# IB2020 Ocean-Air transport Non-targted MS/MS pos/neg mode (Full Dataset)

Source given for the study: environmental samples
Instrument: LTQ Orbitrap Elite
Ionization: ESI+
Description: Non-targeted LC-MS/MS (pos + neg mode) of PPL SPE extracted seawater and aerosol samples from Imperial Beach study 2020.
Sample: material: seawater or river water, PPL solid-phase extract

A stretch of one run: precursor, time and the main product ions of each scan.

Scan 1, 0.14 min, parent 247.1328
# MZ	height
131.0849	39
135.0797	32
135.1166	32
145.0640	30
145.1009	43
149.0590	35
149.1326	29
159.0798	37
159.1162	46
163.0748	32
173.0952	90
173.1318	94
177.0903	38
183.1162	30
187.0744	91
187.1110	108
187.1474	125
191.1057	49
201.0907	76
201.1264	112
201.1634	78
203.1063	32
205.0852	49
205.1215	52
215.0682	32
215.1059	68
215.1421	33
219.0645	45
219.0999	81
219.1362	85
229.0487	37
229.0847	107
229.1211	157
229.1571	73
229.1927	39
247.1302	999

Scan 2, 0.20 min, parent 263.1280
# MZ	height
95.0849	201
109.1008	229
121.1006	286
133.1007	273
135.1162	275
147.0799	202
147.1164	219
149.1313	197
157.1014	190
161.1318	217
171.1165	196
175.1115	356
175.1473	191
179.0335	250
185.1313	211
189.0903	409
189.1272	408
189.1631	345
199.1110	208
203.0689	484
203.1061	999
203.1420	449
203.1790	266
217.0854	386
217.1214	844
217.1572	380
219.0808	213
231.0631	225
231.1004	351
231.1367	290
235.1319	238
245.0797	268
245.1155	777
245.1522	640
245.1887	255
245.2250	397

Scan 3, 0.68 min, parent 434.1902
# MZ	height
88.9240	23
112.8788	22
117.9651	23
125.8734	24
128.0706	33
138.1743	22
169.0971	146
188.9083	23
191.0681	26
201.0701	95
240.2500	24
257.1974	46
266.0982	48
289.1691	38
304.1145	43
306.1311	79
323.1561	174
324.0318	21
337.2507	23
347.1531	37
354.8280	24
374.1657	64
375.1520	26
392.1765	49
416.1819	91
434.1900	999

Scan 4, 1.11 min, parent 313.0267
# MZ	height
163.0274	30
181.0380	15
207.0536	83
231.0537	37
233.0692	659
234.0726	35
251.0797	421
252.0833	27
313.0259	999

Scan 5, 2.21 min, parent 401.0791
# MZ	height
233.0692	24
277.0953	66
321.1213	940
322.1247	107
401.0779	999

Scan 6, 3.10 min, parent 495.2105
# MZ	height
65.9535	326
66.8943	285
70.0649	376
83.9223	369
89.0590	846
98.0590	299
108.0673	281
128.0702	313
133.0849	999
150.1271	371
156.0757	332
203.0810	364
241.0812	318
253.1168	289
303.0802	580
316.3306	359
335.3801	332
354.1201	313
367.1316	349
383.8754	320
433.2065	316
462.0377	389
490.3840	349

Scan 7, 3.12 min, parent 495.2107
# MZ	height
56.8982	446
84.0807	802
99.9020	450
99.9554	478
107.9464	427
132.0161	519
164.0708	715
239.0568	437
317.1125	528
320.3813	533
437.2442	999
477.1849	544

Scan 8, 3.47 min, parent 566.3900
# MZ	height
135.1163	235
136.1196	44
152.1428	999
153.1461	182

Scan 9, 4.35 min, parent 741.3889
# MZ	height
741.3855	999

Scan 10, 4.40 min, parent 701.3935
# MZ	height
701.3901	999
701.5410	27

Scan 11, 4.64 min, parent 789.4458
# MZ	height
789.4420	999
789.5663	39
789.6232	35

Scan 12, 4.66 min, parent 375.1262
# MZ	height
130.0861	5
303.1776	12
315.2274	8
375.1253	999

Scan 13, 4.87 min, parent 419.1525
# MZ	height
419.1457	999
419.1876	362

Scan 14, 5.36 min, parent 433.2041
# MZ	height
433.2021	999

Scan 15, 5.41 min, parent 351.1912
# MZ	height
115.0745	387
164.0699	219
173.1076	207
196.0965	210
301.1609	165
319.1720	999
323.0924	245
333.1194	263
333.1839	454
333.2229	231

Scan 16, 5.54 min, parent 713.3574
# MZ	height
713.3529	999

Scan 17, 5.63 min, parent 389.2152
# MZ	height
389.1775	124
389.2112	727
389.2526	999

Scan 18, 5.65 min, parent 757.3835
# MZ	height
757.3732	999

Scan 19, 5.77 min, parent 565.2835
# MZ	height
565.2789	999

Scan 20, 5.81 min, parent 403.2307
# MZ	height
331.2082	240
345.1869	17
403.2316	999

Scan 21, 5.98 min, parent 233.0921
# MZ	height
145.1010	5
159.1165	15
173.0956	12
173.1320	13
187.1112	8
187.1478	7
190.0410	7
191.1060	6
201.1271	7
205.1211	6
214.0408	7
215.1059	8
215.1425	12
222.0458	7
233.0920	999

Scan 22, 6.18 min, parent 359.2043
# MZ	height
99.0436	7
359.2010	999

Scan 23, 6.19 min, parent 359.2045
# MZ	height
99.0437	6
359.2031	999

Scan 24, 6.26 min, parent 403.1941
# MZ	height
136.0611	999

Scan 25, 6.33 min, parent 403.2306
# MZ	height
403.1816	335
403.2323	999

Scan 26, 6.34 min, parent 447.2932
# MZ	height
447.2063	314
447.2972	999

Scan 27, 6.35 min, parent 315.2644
# MZ	height
212.2003	999

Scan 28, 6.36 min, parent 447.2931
# MZ	height
447.2163	115
447.2957	999

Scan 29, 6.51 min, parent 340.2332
# MZ	height
339.0164	38
339.1068	78
340.0307	862
340.0967	679
340.1524	202
340.1884	637
340.2245	999

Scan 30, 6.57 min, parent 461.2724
# MZ	height
389.2498	220
403.2281	30
461.2782	999

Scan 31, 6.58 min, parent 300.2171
# MZ	height
287.9980	999

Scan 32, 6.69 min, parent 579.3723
# MZ	height
578.3585	305
579.3701	999
579.4827	27

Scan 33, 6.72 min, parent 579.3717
# MZ	height
578.3587	238
579.3699	999

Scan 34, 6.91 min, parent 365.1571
# MZ	height
66.9026	6
74.9336	6
103.1020	7
115.0746	14
177.8717	7
199.0738	10
219.0567	14
264.8611	7
281.1089	9
333.2214	10
347.1183	28
347.1885	13
347.2352	11
365.1592	999

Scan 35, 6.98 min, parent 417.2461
# MZ	height
417.2086	452
417.2513	999

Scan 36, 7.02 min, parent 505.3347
# MZ	height
505.2632	112
505.3344	999

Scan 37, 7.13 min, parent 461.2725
# MZ	height
399.2350	9
461.2747	999

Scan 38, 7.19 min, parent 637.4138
# MZ	height
636.3982	169
637.4127	999
637.5411	29

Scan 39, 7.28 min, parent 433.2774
# MZ	height
431.9970	8
432.2632	103
433.2752	999

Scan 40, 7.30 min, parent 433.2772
# MZ	height
432.2639	109
433.2756	999
